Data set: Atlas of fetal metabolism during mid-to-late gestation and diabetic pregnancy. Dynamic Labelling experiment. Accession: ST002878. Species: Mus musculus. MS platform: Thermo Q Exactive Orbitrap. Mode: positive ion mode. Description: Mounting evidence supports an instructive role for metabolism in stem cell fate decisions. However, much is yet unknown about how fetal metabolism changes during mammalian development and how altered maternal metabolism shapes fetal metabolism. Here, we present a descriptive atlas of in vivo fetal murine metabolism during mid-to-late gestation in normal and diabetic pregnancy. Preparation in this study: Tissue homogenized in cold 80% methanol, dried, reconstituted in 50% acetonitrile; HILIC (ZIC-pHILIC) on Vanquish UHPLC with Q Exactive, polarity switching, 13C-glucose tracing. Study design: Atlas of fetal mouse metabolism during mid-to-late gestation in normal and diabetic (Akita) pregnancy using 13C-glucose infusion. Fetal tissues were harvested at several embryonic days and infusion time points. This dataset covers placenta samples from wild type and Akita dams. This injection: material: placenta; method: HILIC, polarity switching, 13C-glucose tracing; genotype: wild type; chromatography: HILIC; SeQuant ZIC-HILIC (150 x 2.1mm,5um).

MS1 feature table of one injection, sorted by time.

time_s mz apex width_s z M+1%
1437 413.0113 1.2e4 58 1 24
1437 355.3669 3.2e3 128 - -
1437 230.9155 3.2e3 45 - -
1437 285.1794 2.2e3 38 - -
1440 128.9483 4.0e4 82 - -
1440 396.8470 2.8e3 41 - -
1443 95.0857 5.4e4 75 - -
1443 462.8182 1.9e3 28 - -
1447 446.4242 4.5e3 121 - -
1447 204.1224 4.1e3 213 - -
1447 160.9008 3.7e3 90 - -
1447 253.1787 2.6e3 52 - -
1447 268.1029 2.6e3 31 - -
1447 291.1692 2.5e3 31 - -
1450 112.1244 4.1e3 80 - -
1450 233.1891 2.7e3 21 - -
1450 800.8080 2.5e3 52 - -
1450 87.0443 2.4e3 21 - -
1450 482.4028 2.3e3 21 - -
1450 212.9352 2.2e3 28 - -
1450 171.1526 2.2e3 31 - -
1454 128.9386 4.3e3 44 - -
1454 195.1372 3.5e3 55 - -
1454 101.0791 2.7e3 31 - -
1454 288.1432 2.6e3 24 - -
1454 200.2003 2.1e3 31 - -
1457 242.2831 3.2e3 35 - -
1457 315.2517 2.9e3 101 - -
1457 78.9560 2.7e3 28 - -
1461 113.0960 3.8e3 114 - -
1461 206.0886 3.2e3 55 - -
1461 968.7707 2.9e3 35 - -
1461 213.1840 2.8e3 35 - -
1464 112.1081 2.7e4 79 - -
1464 910.7173 3.1e3 28 - -
1464 718.7992 3.1e3 90 - -
1464 314.3042 2.9e3 38 - -
1468 118.0682 3.3e3 121 - -
1468 327.3357 2.7e3 45 - -
1468 209.1530 2.2e3 35 - -
1471 171.1005 3.7e3 76 - -
1475 95.0857 6.9e4 35 - -
1475 112.1150 5.5e4 63 - -
1475 234.9292 3.8e3 86 - -
1475 187.1072 3.0e3 38 - -
1475 161.1360 2.2e3 62 - -
1475 128.9313 2.2e3 28 - -
1478 447.3456 3.5e3 66 - -
1478 623.8267 2.8e3 14 - -
1478 286.2729 2.2e3 28 - -
1482 128.9487 4.5e4 97 - -
1482 404.4332 4.8e3 80 - -
1482 678.7809 3.8e3 32 - -
1482 344.2263 3.7e3 100 - -
1482 136.1118 3.3e3 66 - -
1482 529.9226 2.8e3 163 - -
1482 99.0805 2.7e3 62 - -
1485 112.1030 3.1e3 90 - -
1485 214.0277 2.7e3 55 - -
1488 112.1244 4.9e3 97 - -
1488 226.1066 4.3e3 183 - -
1488 848.7175 2.9e3 42 - -
1488 215.0937 2.3e3 28 - -
1492 88.0218 2.8e3 17 - -
1492 105.0740 2.3e3 24 - -
1495 234.9283 4.2e3 17 - -
1495 126.0549 2.7e3 62 - -
1495 466.8545 2.6e3 35 - -
1499 112.1080 3.0e4 45 - -
1499 98.9843 3.3e3 59 - -
1503 99.0442 3.3e3 100 - -
1503 140.0694 3.1e3 56 - -
1503 213.1840 2.9e3 28 - -
1503 133.1005 2.9e3 21 - -
1503 73.0652 2.8e3 76 - -
1503 452.3196 2.7e3 38 - -
1503 121.0280 2.4e3 59 - -
1506 194.0975 3.3e3 97 - -
1506 96.0786 3.0e3 83 - -
1506 91.0949 2.4e3 35 - -
1509 526.4291 2.6e3 24 - -
1513 95.0857 7.5e4 17 - -
1513 156.1015 3.8e3 213 - -
1513 239.0880 2.3e3 38 - -
1516 112.1083 2.9e4 59 - -
1516 128.9320 4.0e3 38 - -
1516 427.0034 3.0e3 52 - -
1520 128.9368 7.7e3 62 - -
1520 552.3876 3.9e3 55 - -
1520 406.2209 3.7e3 45 - -
1520 225.1841 3.1e3 35 - -
1520 169.0967 2.3e3 28 - -
1523 234.9282 5.8e3 55 - -
1523 283.1017 3.6e3 220 - -
1523 130.0648 3.1e3 38 - -
1523 482.4033 2.7e3 72 - -
1523 297.1584 2.2e3 62 - -
1527 141.1383 4.2e3 59 - -
1527 488.4149 3.9e3 114 - -
1527 198.1119 3.5e3 241 - -
1527 888.7362 3.0e3 24 - -
1527 707.8092 2.7e3 35 - -
1527 526.8807 2.2e3 17 - -
1530 128.9481 6.2e4 73 - -
1530 100.0758 3.7e4 96 1 9
1530 398.8833 3.9e3 104 - -
1530 132.1014 3.2e3 35 - -
1534 227.1998 3.7e3 182 - -
1534 272.2574 2.9e3 62 - -
1537 90.0916 3.5e4 52 - -
1537 112.1014 5.5e3 42 - -
1537 249.1838 2.6e3 28 - -
1537 699.7927 2.3e3 24 - -
1541 623.8263 4.1e3 73 - -
1541 573.9492 3.8e3 101 - -
1541 299.3044 3.4e3 42 - -
1541 103.9557 3.4e3 59 - -
1541 150.1119 2.9e3 59 - -
1541 72.0448 2.8e3 21 - -
1544 95.0857 7.5e4 31 - -
1544 141.1131 1.5e4 48 - -
1544 128.9317 4.6e3 45 - -
1544 509.8481 3.7e3 31 - -
1544 129.0908 3.6e3 87 - -
1544 445.1181 3.3e3 114 - -
1544 112.0951 3.2e3 52 - -
1544 126.0550 2.9e3 28 - -
1544 539.8445 2.6e3 48 - -
1548 186.1846 4.3e3 206 - -
1548 73.0652 3.8e3 45 - -
1548 124.1120 3.7e3 180 - -
1548 101.0711 3.6e3 79 - -
1548 78.9560 3.1e3 41 - -
1548 593.8291 2.6e3 38 - -
1548 246.2417 2.1e3 24 - -
1551 301.1397 3.6e3 183 - -
1551 84.9636 2.9e3 28 - -
1551 376.8569 2.9e3 38 - -
1554 112.1078 2.9e4 48 - -
1554 230.2470 2.1e4 38 1 18
1554 344.2265 4.4e3 79 - -
1554 110.1045 2.6e3 28 - -
1558 718.7995 5.0e3 86 - -
1558 141.1020 3.8e3 172 - -
1558 113.0960 3.1e3 24 - -
1558 112.0507 3.0e3 110 - -
1561 425.8661 3.3e3 31 - -
1561 136.1119 3.0e3 24 - -
1561 452.3198 2.8e3 54 - -
1565 665.8177 4.9e3 62 - -
1565 155.0697 4.4e3 261 - -
1565 848.7167 3.9e3 66 - -
1568 95.0857 7.5e4 48 - -
1568 90.0916 3.8e4 24 - -
1568 181.0966 3.8e3 72 - -
1568 180.1014 2.9e3 34 - -
1572 128.9691 1.2e4 48 - -
1572 678.7783 4.5e3 62 - -
1572 438.3771 3.4e3 65 - -
1572 551.9675 3.0e3 58 - -
1572 554.8121 3.0e3 106 - -
1572 432.2784 2.9e3 75 - -
1572 753.7440 2.8e3 61 - -
1572 157.1217 2.7e3 34 - -
1575 128.9376 1.1e4 55 - -
1575 112.1249 6.2e3 58 - -
1575 98.0714 2.7e3 27 - -
1575 446.4241 2.7e3 82 - -
1575 286.2730 2.1e3 27 - -
1578 128.9483 7.2e4 51 - -
1578 877.7439 4.1e3 61 - -
1578 118.0682 3.5e3 55 - -
1578 99.0441 3.2e3 119 - -
1578 500.3269 2.7e3 41 - -
1578 976.6630 2.7e3 31 - -
1582 846.7440 2.7e3 34 - -
1582 833.7821 2.5e3 27 - -
1585 291.1692 3.5e3 55 - -
1585 139.0859 3.3e3 27 - -
1585 315.2518 2.8e3 31 - -
1589 100.0394 3.5e3 102 - -
1589 271.2255 3.4e3 24 - -
1589 136.1119 3.1e3 37 - -
1589 72.0448 3.1e3 82 - -
1589 187.1072 2.9e3 31 - -
1592 90.0916 3.7e4 27 - -
1592 128.9639 1.1e4 71 - -
1592 214.0985 6.1e3 27 - -
1592 888.7362 4.3e3 92 - -
1592 749.7985 3.9e3 68 - -
1592 388.2526 3.6e3 186 - -
1592 466.8546 3.4e3 58 - -
1592 138.0548 3.3e3 31 - -
1596 112.1083 2.9e4 79 - -
1596 202.2157 9.1e3 27 - -
1596 112.1251 5.5e3 34 - -
1596 393.4425 3.3e3 61 - -
1596 96.0806 3.2e3 23 - -
1596 82.9452 2.7e3 78 - -
1599 128.9657 5.8e3 41 - -
